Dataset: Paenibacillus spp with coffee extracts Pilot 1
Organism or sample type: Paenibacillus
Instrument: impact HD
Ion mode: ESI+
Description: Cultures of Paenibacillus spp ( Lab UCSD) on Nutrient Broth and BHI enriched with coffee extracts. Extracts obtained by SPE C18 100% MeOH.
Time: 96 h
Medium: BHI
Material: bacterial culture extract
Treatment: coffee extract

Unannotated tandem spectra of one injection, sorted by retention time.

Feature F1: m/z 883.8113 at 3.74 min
344.1709; 100 | 340.1491; 61 | 226.0977; 49 | 583.3223; 34 | 230.0909; 32 | 453.2398; 31 | 245.0962; 30 | 229.1351; 28 | 227.0807; 23 | 199.0833; 20
425.2439; 19 | 173.1034; 19 | 244.1077; 18 | 817.1044; 16 | 584.3284; 16 | 638.3477; 16 | 454.2379; 15 | 342.1729; 15 | 653.3621; 15 | 198.0990; 14
360.1812; 14 | 217.1160; 13 | 211.1212; 13 | 635.3502; 13 | 70.0209; 13 | 455.2522; 11 | 383.2209; 11 | 200.1162; 11

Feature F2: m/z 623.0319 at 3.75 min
540.0029; 100 | 623.0317; 81 | 477.9839; 39 | 558.0141; 31 | 393.9608; 24 | 475.9887; 24 | 455.9816; 17 | 413.9691; 16 | 331.9413; 14 | 415.9641; 13
541.0054; 10 | 351.9479; 8 | 289.9280; 8 | 457.9766; 6 | 287.9303; 5 | 329.9460; 5 | 395.9570; 4 | 291.9238; 4 | 290.9109; 4 | 269.9183; 4
353.9451; 4 | 211.1220; 4 | 373.9528; 4 | 125.9578; 4 | 478.9786; 4 | 311.9324; 4 | 391.9662; 3

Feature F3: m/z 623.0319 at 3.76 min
540.0031; 100 | 623.0316; 81 | 477.9836; 40 | 558.0142; 34 | 393.9615; 28 | 475.9879; 25 | 455.9812; 22 | 413.9692; 16 | 331.9403; 15 | 415.9641; 14
273.1185; 10 | 541.0051; 10 | 289.9279; 9 | 351.9489; 9 | 457.9767; 7 | 183.1231; 6 | 373.9540; 6 | 333.9370; 6 | 125.9574; 6 | 211.1215; 5
290.9119; 5 | 395.9570; 5 | 329.9473; 5 | 269.9214; 5 | 478.9824; 5 | 353.9441; 5 | 287.9316; 5 | 291.9232; 4

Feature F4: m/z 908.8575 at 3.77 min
344.1691; 100 | 583.3204; 59 | 245.0946; 39 | 227.0810; 32 | 584.3219; 26 | 340.1458; 21 | 453.2396; 21 | 766.4501; 20 | 455.2595; 17 | 345.1694; 17
230.0937; 16 | 296.1814; 14 | 199.0828; 14 | 638.3552; 13 | 244.1089; 13 | 342.1693; 13 | 169.1062; 12 | 229.0984; 12 | 136.0433; 12 | 226.0953; 12
70.0212; 11 | 211.1204; 11 | 229.1355; 10 | 767.4496; 10 | 585.3274; 9 | 555.3299; 9 | 749.4256; 9 | 197.1054; 9

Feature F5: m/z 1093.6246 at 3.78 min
344.1693; 100 | 926.5043; 32 | 583.3189; 27 | 345.1743; 22 | 245.0940; 21 | 227.0812; 14 | 927.5044; 14 | 230.0933; 13 | 584.3207; 11 | 1032.6230; 10
827.4336; 9 | 594.3297; 8 | 638.3512; 8 | 200.1144; 8 | 865.4751; 7 | 976.0719; 7 | 653.3668; 6 | 976.5633; 6 | 585.3233; 6 | 455.2528; 6
244.1089; 6 | 472.2316; 6 | 383.2218; 6 | 1090.1311; 5 | 341.1712; 5 | 229.1000; 5 | 342.1739; 5 | 211.1251; 5

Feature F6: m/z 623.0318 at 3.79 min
540.0037; 100 | 623.0326; 78 | 477.9844; 41 | 558.0141; 34 | 393.9613; 27 | 475.9894; 25 | 455.9822; 23 | 413.9694; 16 | 415.9648; 15 | 331.9414; 15
273.1176; 14 | 351.9490; 12 | 289.9274; 12 | 183.1235; 9 | 541.0057; 9 | 457.9767; 8 | 301.1162; 7 | 269.9196; 7 | 290.9124; 7 | 373.9551; 6
333.9373; 6 | 211.1214; 6 | 395.9587; 6 | 287.9316; 6 | 329.9460; 6 | 110.0345; 5 | 353.9437; 5 | 352.9322; 5

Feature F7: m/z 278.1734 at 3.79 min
191.0606; 100 | 233.1119; 78 | 218.0872; 70 | 117.0349; 59 | 205.0775; 55 | 105.0331; 49 | 155.0560; 45 | 91.0145; 42 | 179.0588; 36 | 204.0701; 31
203.0623; 30 | 178.0515; 30 | 278.1737; 29 | 192.0665; 24 | 129.0366; 18 | 193.0761; 15 | 115.0190; 14 | 217.0789; 12 | 141.0388; 11 | 234.1152; 9
219.0914; 9 | 190.0526; 6 | 231.0965; 6 | 84.0402; 6 | 206.0805; 5 | 103.0173; 5 | 118.0378; 5 | 106.0363; 5

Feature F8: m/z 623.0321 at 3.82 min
540.0032; 100 | 623.0308; 95 | 477.9836; 39 | 558.0144; 30 | 475.9883; 24 | 393.9612; 21 | 455.9817; 20 | 413.9694; 16 | 415.9622; 14 | 331.9412; 14
541.0050; 11 | 351.9478; 9 | 289.9263; 8 | 457.9777; 6 | 291.9230; 6 | 290.9120; 5 | 333.9371; 5 | 287.9317; 5 | 352.9321; 4 | 353.9441; 4
269.9202; 4 | 125.9573; 4 | 559.0177; 4 | 329.9458; 4 | 395.9578; 4

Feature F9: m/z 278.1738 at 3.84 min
191.0606; 100 | 218.0871; 72 | 117.0349; 65 | 233.1116; 59 | 105.0328; 58 | 205.0774; 53 | 91.0144; 51 | 155.0562; 39 | 203.0624; 37 | 179.0591; 37
204.0694; 33 | 178.0513; 30 | 278.1733; 25 | 192.0665; 25 | 129.0365; 24 | 115.0192; 16 | 193.0754; 15 | 217.0797; 12 | 219.0901; 10 | 141.0388; 10
84.0399; 8 | 206.0812; 8 | 190.0522; 8 | 234.1151; 7 | 153.0405; 6 | 103.0169; 6 | 207.0934; 5 | 180.0636; 4

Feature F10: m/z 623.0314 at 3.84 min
540.0034; 100 | 623.0313; 82 | 477.9839; 37 | 558.0134; 30 | 475.9884; 23 | 393.9615; 23 | 455.9812; 19 | 415.9650; 14 | 331.9404; 13 | 413.9688; 13
541.0049; 9 | 351.9488; 8 | 289.9268; 7 | 457.9785; 6 | 373.9536; 5 | 269.9192; 5 | 395.9577; 5 | 125.9573; 4 | 478.9832; 4 | 353.9450; 4
333.9375; 4 | 245.9180; 4 | 291.9247; 4 | 290.9121; 4 | 349.9533; 3 | 352.9328; 3

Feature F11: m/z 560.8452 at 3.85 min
229.1338; 100 | 211.1580; 52 | 239.1537; 28 | 70.0206; 24 | 154.1292; 23 | 560.8503; 17 | 230.1376; 17 | 110.0354; 13 | 183.1224; 13 | 504.2970; 12
376.2257; 11 | 98.0572; 10 | 129.0703; 9 | 136.0433; 9 | 432.7654; 9 | 446.7664; 8 | 86.0556; 8 | 504.8044; 8 | 217.1085; 7 | 155.1331; 7
211.1213; 6 | 447.2685; 6 | 464.2762; 6 | 212.1595; 6 | 120.0464; 5 | 390.7245; 5 | 433.2679; 5 | 390.2199; 5

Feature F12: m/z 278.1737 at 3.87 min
191.0607; 100 | 218.0868; 67 | 117.0348; 64 | 233.1119; 61 | 105.0327; 57 | 205.0773; 52 | 91.0145; 51 | 155.0561; 40 | 203.0620; 33 | 204.0695; 32
179.0586; 32 | 178.0512; 32 | 278.1733; 25 | 129.0364; 22 | 192.0661; 21 | 193.0756; 16 | 115.0187; 15 | 219.0907; 13 | 217.0791; 13 | 141.0387; 9
84.0400; 8 | 234.1152; 8 | 206.0812; 7 | 103.0173; 7 | 190.0525; 6 | 180.0623; 5 | 153.0399; 5 | 231.0973; 4

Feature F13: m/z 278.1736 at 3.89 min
191.0605; 100 | 218.0867; 72 | 117.0349; 69 | 105.0328; 65 | 233.1116; 63 | 91.0145; 54 | 205.0776; 53 | 204.0696; 40 | 179.0586; 40 | 203.0617; 39
155.0558; 36 | 178.0513; 35 | 192.0661; 27 | 278.1736; 27 | 129.0365; 27 | 193.0762; 17 | 217.0787; 16 | 115.0187; 15 | 141.0385; 11 | 84.0398; 9
219.0909; 9 | 234.1160; 7 | 190.0523; 7 | 206.0810; 6 | 153.0397; 6 | 231.0958; 5 | 103.0166; 5 | 106.0359; 5

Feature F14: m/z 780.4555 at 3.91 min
229.1342; 100 | 217.1118; 35 | 383.2219; 32 | 245.1040; 31 | 235.1250; 30 | 136.0433; 23 | 263.1216; 22 | 70.0219; 21 | 183.1240; 19 | 211.1228; 17
230.1353; 13 | 649.3925; 13 | 527.8253; 13 | 360.1801; 13 | 527.3231; 13 | 649.8824; 12 | 120.0465; 12 | 116.0347; 11 | 683.3627; 11 | 199.0851; 11
86.0562; 10 | 200.1156; 10 | 399.1939; 10 | 780.4576; 9 | 615.3718; 9 | 778.4060; 8 | 583.3231; 8 | 156.0526; 8

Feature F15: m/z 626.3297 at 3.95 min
623.0312; 100 | 273.1177; 85 | 183.1236; 60 | 211.1216; 38 | 301.1146; 38 | 624.0338; 27 | 206.0327; 22 | 274.1212; 15 | 541.0061; 14 | 116.0349; 13
188.0206; 12 | 398.1726; 10 | 326.1932; 10 | 70.0205; 8 | 302.1180; 8 | 184.1267; 7 | 229.1339; 7 | 622.0289; 6 | 559.0140; 5 | 478.9872; 5
212.1246; 4 | 540.0073; 4 | 399.1765; 4 | 207.0339; 3 | 542.0109; 3 | 394.9662; 3

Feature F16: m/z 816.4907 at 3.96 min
136.0436; 100 | 501.2682; 68 | 572.3086; 45 | 338.1964; 41 | 502.2708; 26 | 573.3098; 23 | 473.2701; 21 | 86.0561; 16 | 229.1355; 12 | 245.1075; 11
235.0886; 11 | 245.1664; 10 | 70.0211; 10 | 341.1685; 10 | 348.1782; 8 | 387.2017; 8 | 197.1059; 8 | 474.2729; 8 | 211.1221; 8 | 339.1973; 8
244.1095; 7 | 310.2013; 7 | 185.1010; 7 | 583.3227; 7 | 137.0475; 7 | 120.0461; 6 | 116.0352; 6 | 199.0830; 6

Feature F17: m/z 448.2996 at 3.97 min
355.2512; 100 | 337.2411; 32 | 356.2538; 27 | 175.0848; 20 | 161.0678; 10 | 319.2277; 10 | 229.1375; 9 | 201.1039; 8 | 430.2884; 8 | 159.0889; 8
135.0482; 7 | 338.2427; 7 | 161.1036; 7 | 227.1214; 7 | 173.0693; 7 | 271.1872; 7 | 137.0649; 7 | 215.1563; 7 | 121.0670; 6 | 109.0647; 6
147.0856; 6 | 145.0698; 6 | 95.0473; 6 | 135.0844; 6 | 215.1194; 6 | 173.1056; 6 | 199.1256; 5 | 213.1417; 5

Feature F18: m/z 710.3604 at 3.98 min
281.1158; 100 | 309.1126; 57 | 438.1618; 23 | 710.3590; 22 | 282.1202; 19 | 86.0560; 12 | 283.1127; 8 | 229.1341; 7 | 310.1152; 7 | 110.0356; 7
273.1176; 6 | 129.0690; 6 | 702.3450; 6 | 439.1660; 5 | 215.1178; 5 | 214.0305; 5 | 701.8487; 5 | 245.1165; 4 | 513.2446; 4 | 102.0169; 4
213.0468; 4 | 225.0456; 4 | 120.0472; 3 | 183.1237; 3 | 115.0514; 3 | 627.2874; 3 | 400.1512; 3 | 628.2709; 3

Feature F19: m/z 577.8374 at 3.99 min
229.1348; 100 | 188.1189; 34 | 245.1470; 23 | 273.1440; 21 | 70.0213; 17 | 230.1364; 14 | 223.1340; 14 | 251.1317; 13 | 183.1250; 11 | 132.0481; 11
120.0459; 9 | 110.0347; 9 | 129.0676; 9 | 211.1205; 8 | 463.7610; 7 | 577.8383; 7 | 521.2972; 7 | 246.1480; 6 | 189.1209; 6 | 86.0563; 6
105.0329; 6 | 341.6979; 6 | 155.0516; 5 | 522.2715; 5 | 169.1065; 5 | 326.1962; 5 | 461.2819; 5 | 212.1245; 5

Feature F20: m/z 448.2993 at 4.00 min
355.2515; 100 | 337.2407; 37 | 356.2554; 36 | 175.0853; 22 | 161.0676; 13 | 159.0876; 13 | 229.1365; 13 | 227.1216; 11 | 161.1041; 9 | 110.0351; 9
173.0695; 9 | 319.2270; 9 | 338.2448; 9 | 147.0864; 8 | 137.0628; 7 | 123.0472; 7 | 215.1566; 7 | 201.1035; 7 | 271.1888; 7 | 243.1542; 6
215.1205; 6 | 373.2602; 6 | 135.0480; 6 | 135.0833; 6 | 121.0311; 6 | 75.9966; 6 | 109.0644; 6 | 173.1067; 6

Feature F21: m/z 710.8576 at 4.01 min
281.1151; 100 | 309.1125; 41 | 438.1635; 17 | 710.8557; 16 | 282.1193; 15 | 110.0353; 10 | 470.2831; 9 | 86.0559; 9 | 229.1349; 7 | 310.1147; 6
225.0484; 5 | 702.3395; 5 | 311.1096; 5 | 214.0301; 4 | 353.2051; 4 | 115.0503; 4 | 213.0500; 4 | 266.1218; 4 | 102.0164; 4 | 368.1078; 4
701.8370; 4 | 211.1190; 4 | 230.0929; 4 | 492.2643; 3 | 283.1268; 3 | 435.7199; 3 | 439.1656; 3 | 435.2170; 3

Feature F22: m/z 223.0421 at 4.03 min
208.9888; 100 | 190.9764; 70 | 207.0092; 60 | 209.9884; 16 | 210.9855; 14 | 191.9770; 12 | 169.0062; 11 | 150.9947; 11 | 214.9640; 10 | 192.9715; 9
132.9801; 6 | 110.0362; 6 | 196.9525; 5 | 208.0099; 4 | 103.0164; 4 | 164.9605; 3 | 180.9521; 3 | 118.9651; 3

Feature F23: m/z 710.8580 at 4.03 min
281.1154; 100 | 309.1132; 38 | 710.8565; 20 | 438.1637; 20 | 282.1173; 13 | 300.1056; 11 | 431.2686; 10 | 310.1152; 6 | 229.1382; 6 | 283.1174; 6
110.0360; 6 | 102.0176; 5 | 86.0559; 5 | 253.0771; 5 | 70.0215; 5 | 439.1610; 5 | 213.0471; 4 | 383.2209; 4 | 244.1087; 4 | 355.2522; 4
217.1114; 4 | 449.2824; 4 | 373.2661; 4 | 230.0938; 4 | 183.1255; 4 | 115.0510; 4 | 129.0691; 4 | 513.2398; 4

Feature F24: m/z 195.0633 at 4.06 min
138.0346; 100 | 110.0349; 37 | 195.0635; 30 | 123.0088; 15 | 83.0184; 6 | 109.0033; 5 | 139.0370; 5 | 154.0440; 4 | 70.0217; 3

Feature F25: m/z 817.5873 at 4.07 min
355.2516; 100 | 373.2627; 88 | 356.2565; 36 | 374.2676; 28 | 337.2395; 17 | 391.2770; 9 | 159.0875; 8 | 229.1332; 7 | 338.2463; 5 | 110.0356; 5
227.0809; 5 | 161.1044; 5 | 357.2604; 4 | 375.2675; 4 | 86.0541; 4 | 120.0456; 4 | 428.2116; 4 | 319.2337; 4 | 213.1376; 4 | 245.1129; 4
244.1082; 4 | 173.1018; 4 | 183.1234; 4 | 173.0673; 3 | 409.2601; 3 | 217.0563; 3 | 129.0677; 3 | 199.1206; 3

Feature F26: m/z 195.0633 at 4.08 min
138.0344; 100 | 110.0354; 27 | 195.0634; 24 | 123.0093; 15 | 83.0189; 8 | 109.0033; 6 | 154.0434; 4

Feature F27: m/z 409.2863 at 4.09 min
355.2511; 100 | 159.0882; 73 | 161.1052; 51 | 147.0871; 48 | 356.2563; 41 | 199.1251; 33 | 135.0846; 33 | 337.2377; 32 | 133.0681; 26 | 107.0493; 25
373.2615; 23 | 157.0740; 22 | 145.0689; 21 | 213.1407; 21 | 177.1004; 21 | 131.0522; 21 | 110.0356; 20 | 171.0893; 20 | 173.1049; 19 | 95.0476; 18
91.0151; 17 | 105.0323; 17 | 129.0690; 17 | 185.1073; 16 | 109.0661; 15 | 319.2280; 15 | 195.1097; 15 | 193.0948; 14

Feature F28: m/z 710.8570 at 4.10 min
281.1154; 100 | 309.1124; 40 | 710.8574; 29 | 438.1628; 22 | 86.0554; 18 | 229.1325; 16 | 110.0343; 15 | 282.1182; 15 | 310.1176; 15 | 84.0398; 11
439.1701; 11 | 120.0470; 11 | 211.1189; 9 | 283.1204; 8 | 245.0939; 7 | 183.1241; 7 | 284.1142; 6 | 227.0837; 5 | 266.1090; 5 | 708.3713; 5
244.1098; 5 | 547.7868; 5 | 129.0671; 5 | 212.1232; 5 | 195.0651; 5 | 628.2700; 5 | 115.0495; 5 | 214.0297; 5

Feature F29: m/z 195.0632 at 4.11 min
138.0346; 100 | 110.0352; 30 | 195.0627; 27 | 123.0094; 17 | 83.0191; 10 | 109.0030; 7 | 139.0370; 5 | 132.9258; 4 | 154.0449; 3 | 98.0218; 3

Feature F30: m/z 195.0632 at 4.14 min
138.0345; 100 | 110.0353; 27 | 195.0630; 25 | 123.0089; 13 | 83.0191; 10 | 109.0032; 6 | 154.0447; 4 | 139.0359; 4 | 70.0204; 3

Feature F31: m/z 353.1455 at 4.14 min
353.1454; 100 | 110.0351; 24 | 234.1751; 18 | 98.9368; 16 | 120.0470; 13 | 86.0550; 12 | 129.0680; 11 | 169.0701; 7 | 132.0479; 7 | 84.0390; 7
130.0332; 7 | 133.0690; 7 | 119.0508; 7 | 289.0927; 7 | 159.0849; 7 | 103.0169; 6 | 176.0927; 6 | 158.0590; 5 | 289.0552; 5 | 231.1079; 5
159.0642; 5 | 116.9501; 5 | 157.0745; 5 | 116.0349; 5 | 136.0449; 5 | 178.1086; 4 | 158.9775; 4 | 270.9018; 4

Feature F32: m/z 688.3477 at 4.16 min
335.1382; 100 | 183.1249; 42 | 211.1203; 36 | 229.1331; 32 | 363.1334; 31 | 336.1410; 22 | 268.0546; 20 | 428.2076; 18 | 397.1632; 15 | 364.1390; 15
120.0460; 15 | 129.0677; 13 | 686.3847; 12 | 226.0947; 11 | 223.1361; 10 | 116.0368; 10 | 326.1947; 10 | 269.0892; 9 | 244.1089; 9 | 331.1512; 9
212.1217; 9 | 685.3367; 8 | 198.1004; 8 | 217.1108; 8 | 235.0974; 8 | 278.1306; 8 | 574.3145; 7 | 110.0366; 7

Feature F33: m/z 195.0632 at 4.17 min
138.0342; 100 | 110.0350; 32 | 195.0629; 21 | 123.0085; 18 | 83.0197; 7 | 139.0373; 5 | 109.0036; 5

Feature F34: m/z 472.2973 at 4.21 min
472.2973; 100 | 129.0695; 16 | 120.0461; 10 | 454.2927; 10 | 110.0353; 8 | 70.0213; 8 | 86.0562; 6 | 455.2938; 6 | 266.1440; 6 | 195.0649; 5
155.0527; 5 | 80.9921; 5 | 102.0172; 5 | 211.1240; 5 | 181.0625; 5 | 214.1107; 4 | 216.9295; 4 | 231.1003; 4 | 229.1348; 4 | 307.0949; 4
224.9195; 4 | 116.0387; 4 | 148.9818; 3 | 387.2016; 3 | 314.1147; 3 | 179.0890; 3 | 470.2791; 3 | 121.0505; 3

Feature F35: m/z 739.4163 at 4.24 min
229.1350; 100 | 301.1142; 33 | 211.1228; 22 | 273.1181; 19 | 183.1235; 19 | 398.1757; 16 | 230.1375; 15 | 357.2710; 10 | 439.2867; 8 | 428.1999; 8
431.2396; 8 | 115.0506; 8 | 274.1165; 7 | 120.0439; 7 | 206.0332; 7 | 449.2518; 7 | 195.0909; 7 | 70.0193; 6 | 86.0544; 6 | 244.1143; 6
358.2734; 6 | 433.2745; 6 | 450.2597; 6 | 736.4720; 6 | 411.2057; 6 | 329.1558; 5 | 432.2450; 5 | 340.2585; 5

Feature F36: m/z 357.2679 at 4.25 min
161.1037; 100 | 135.0848; 86 | 147.0862; 86 | 133.0686; 80 | 107.0485; 64 | 119.0508; 57 | 95.0463; 54 | 121.0673; 47 | 357.2663; 39 | 149.1020; 38
175.1209; 35 | 81.0283; 35 | 173.1060; 33 | 215.1579; 31 | 109.0647; 28 | 105.0322; 28 | 221.1325; 26 | 189.1373; 26 | 93.0308; 23 | 159.0868; 23
163.1185; 22 | 201.1390; 22 | 247.1475; 22 | 91.0159; 21 | 131.0526; 19 | 145.0685; 18 | 187.1232; 18 | 185.1083; 15

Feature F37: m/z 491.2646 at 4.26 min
449.2510; 100 | 431.2395; 46 | 450.2534; 39 | 432.2451; 14 | 413.2263; 12 | 110.0342; 8 | 120.0464; 7 | 395.2202; 6 | 433.2431; 5 | 411.2416; 5
467.2653; 5 | 195.0612; 4 | 129.0699; 4 | 489.2939; 3 | 195.0878; 3 | 447.2135; 3 | 357.2757; 3

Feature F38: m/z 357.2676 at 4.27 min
161.1042; 100 | 133.0689; 76 | 135.0854; 63 | 107.0489; 62 | 147.0865; 62 | 119.0515; 57 | 357.2684; 50 | 95.0466; 42 | 149.1021; 38 | 105.0324; 35
159.0881; 34 | 215.1585; 34 | 175.1220; 33 | 109.0648; 30 | 121.0675; 28 | 163.1195; 28 | 93.0307; 28 | 221.1327; 27 | 81.0279; 21 | 162.1077; 21
145.0699; 20 | 98.9388; 19 | 163.0826; 18 | 181.0968; 18 | 201.1400; 18 | 292.9685; 17 | 187.1208; 17 | 247.1508; 17

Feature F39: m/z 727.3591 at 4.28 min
374.1506; 100 | 211.1215; 50 | 402.1474; 46 | 183.1239; 38 | 375.1547; 26 | 326.1932; 19 | 403.1523; 12 | 212.1263; 11 | 229.1363; 11 | 116.0354; 10
307.0714; 8 | 499.2081; 8 | 333.1555; 8 | 184.1254; 5 | 70.0211; 4 | 327.1961; 4 | 289.0565; 3 | 136.0439; 3 | 261.0575; 3

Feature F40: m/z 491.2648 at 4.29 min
449.2503; 100 | 431.2400; 38 | 450.2546; 34 | 432.2427; 13 | 413.2263; 11 | 110.0350; 9 | 467.2645; 9 | 129.0714; 6 | 86.0551; 5 | 395.2188; 5
451.2569; 5 | 195.0611; 5 | 414.2318; 4 | 183.1262; 4 | 120.0470; 3 | 229.1390; 3 | 396.2281; 3 | 447.2056; 3 | 114.9203; 3 | 429.2090; 3

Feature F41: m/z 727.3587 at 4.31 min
374.1515; 100 | 211.1215; 44 | 402.1468; 37 | 183.1232; 34 | 375.1547; 25 | 326.1921; 21 | 403.1519; 12 | 307.0690; 10 | 116.0364; 9 | 184.1257; 9
499.2023; 6 | 212.1245; 6 | 327.1992; 4 | 86.0554; 4 | 279.0733; 3 | 70.0200; 3 | 120.0454; 3

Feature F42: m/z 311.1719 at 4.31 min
209.0951; 100 | 153.0252; 43 | 191.0829; 25 | 111.0085; 19 | 237.0925; 16 | 98.9368; 11 | 121.0663; 10 | 210.0954; 8 | 266.1140; 8 | 185.0472; 8
145.0708; 8 | 110.0351; 8 | 167.0325; 7 | 129.0681; 7 | 130.0325; 7 | 155.0522; 6 | 79.0138; 6 | 70.0205; 6 | 223.1341; 6 | 159.0649; 5
309.1183; 5 | 120.0443; 5 | 149.0634; 5 | 107.0481; 5 | 103.0171; 5 | 116.9508; 5 | 104.0194; 5 | 163.0830; 4

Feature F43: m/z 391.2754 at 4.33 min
159.0882; 100 | 355.2506; 77 | 105.0324; 25 | 173.1054; 24 | 356.2550; 24 | 133.0691; 23 | 199.1245; 21 | 157.0720; 21 | 185.1064; 19 | 213.1396; 19
145.0704; 17 | 337.2410; 17 | 107.0490; 16 | 131.0523; 14 | 109.0665; 13 | 119.0487; 13 | 160.0905; 13 | 120.0461; 13 | 147.0848; 13 | 161.1043; 13
197.1082; 12 | 135.0836; 11 | 95.0451; 11 | 373.2658; 10 | 110.0350; 10 | 177.1001; 10 | 319.2295; 9 | 143.0524; 9

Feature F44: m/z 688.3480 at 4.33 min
335.1376; 100 | 183.1234; 61 | 363.1337; 56 | 211.1212; 47 | 268.0547; 30 | 336.1413; 20 | 326.1930; 14 | 364.1343; 12 | 460.1911; 12 | 184.1264; 10
212.1221; 9 | 229.1345; 9 | 116.0352; 9 | 356.1653; 6 | 250.0417; 6 | 70.0211; 6 | 269.0578; 5 | 120.0446; 3 | 110.0350; 3 | 685.3817; 3
279.0716; 3

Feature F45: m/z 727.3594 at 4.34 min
374.1531; 100 | 183.1241; 56 | 211.1213; 43 | 412.2375; 41 | 394.2255; 39 | 402.1475; 37 | 483.2735; 30 | 375.1543; 27 | 313.1630; 26 | 326.1947; 22
413.2415; 18 | 295.1502; 16 | 307.0694; 15 | 72.0360; 9 | 184.1267; 8 | 185.1051; 8 | 229.1306; 8 | 212.1230; 8 | 484.2816; 8 | 395.2260; 7
157.1057; 7 | 384.2426; 6 | 403.1478; 6 | 499.2062; 5 | 120.0459; 5 | 366.2286; 4 | 308.0688; 4 | 376.1599; 4

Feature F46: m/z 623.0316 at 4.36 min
540.0030; 100 | 623.0314; 81 | 477.9840; 41 | 558.0146; 35 | 393.9614; 29 | 475.9883; 27 | 455.9821; 21 | 413.9682; 15 | 331.9414; 15 | 415.9644; 14
289.9282; 9 | 351.9488; 9 | 541.0029; 9 | 457.9798; 6 | 290.9110; 6 | 353.9444; 6 | 287.9323; 6 | 373.9539; 6 | 269.9193; 5 | 333.9358; 5
329.9455; 5 | 274.9141; 5 | 291.9254; 5 | 311.9333; 4 | 309.9370; 4 | 395.9579; 4 | 391.9653; 4 | 125.9576; 4

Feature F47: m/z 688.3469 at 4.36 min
335.1380; 100 | 183.1231; 67 | 363.1370; 53 | 211.1213; 39 | 336.1404; 31 | 268.0544; 27 | 364.1335; 20 | 326.1961; 19 | 184.1278; 14 | 229.1330; 13
212.1237; 13 | 116.0351; 12 | 70.0205; 12 | 250.0435; 11 | 686.3939; 10 | 460.1943; 10 | 398.2336; 9 | 428.2076; 8 | 331.1472; 7 | 110.0357; 6
226.0969; 6 | 217.0580; 6 | 447.2371; 6 | 136.0425; 5 | 159.0631; 5 | 195.0611; 4 | 270.0605; 4 | 314.1233; 4

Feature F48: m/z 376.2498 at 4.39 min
376.2494; 100 | 302.1717; 40 | 292.1866; 32 | 209.1057; 25 | 293.1720; 18 | 275.1591; 14 | 218.1069; 11 | 303.1748; 7 | 208.1216; 6 | 125.0373; 4
358.2384; 4 | 219.0923; 4 | 126.0214; 3 | 294.1757; 3 | 276.1624; 3 | 210.1069; 3 | 210.0926; 2 | 191.0933; 2 | 274.1743; 2

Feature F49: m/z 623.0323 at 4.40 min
540.0032; 100 | 623.0318; 87 | 477.9849; 36 | 558.0144; 36 | 475.9885; 22 | 393.9617; 22 | 455.9812; 19 | 415.9644; 16 | 413.9698; 13 | 331.9416; 12
351.9482; 10 | 541.0073; 9 | 289.9280; 7 | 457.9775; 7 | 353.9431; 6 | 290.9116; 6 | 269.9198; 5 | 329.9456; 5 | 287.9325; 5 | 125.9582; 5
333.9366; 4 | 373.9546; 4 | 352.9320; 4 | 395.9555; 4 | 478.9841; 4

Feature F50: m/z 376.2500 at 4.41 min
376.2494; 100 | 302.1719; 38 | 292.1864; 33 | 209.1053; 23 | 293.1722; 17 | 275.1589; 14 | 218.1062; 10 | 208.1215; 7 | 303.1753; 7 | 125.0369; 4
358.2367; 4 | 126.0222; 3 | 219.0917; 3 | 294.1747; 3 | 210.1065; 3 | 276.1602; 3 | 191.0926; 2 | 274.1731; 2 | 343.2119; 1

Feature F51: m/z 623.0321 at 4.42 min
540.0032; 100 | 623.0309; 81 | 477.9842; 38 | 558.0149; 31 | 393.9617; 24 | 475.9883; 22 | 455.9824; 19 | 413.9692; 18 | 415.9649; 15 | 331.9413; 14
351.9481; 9 | 541.0045; 8 | 289.9275; 7 | 457.9785; 6 | 287.9329; 6 | 290.9117; 6 | 395.9593; 5 | 373.9534; 5 | 478.9857; 5 | 269.9193; 5
353.9434; 4 | 349.9527; 4 | 311.9330; 4 | 291.9251; 4 | 125.9586; 4 | 329.9465; 4 | 398.2306; 4 | 274.9148; 4
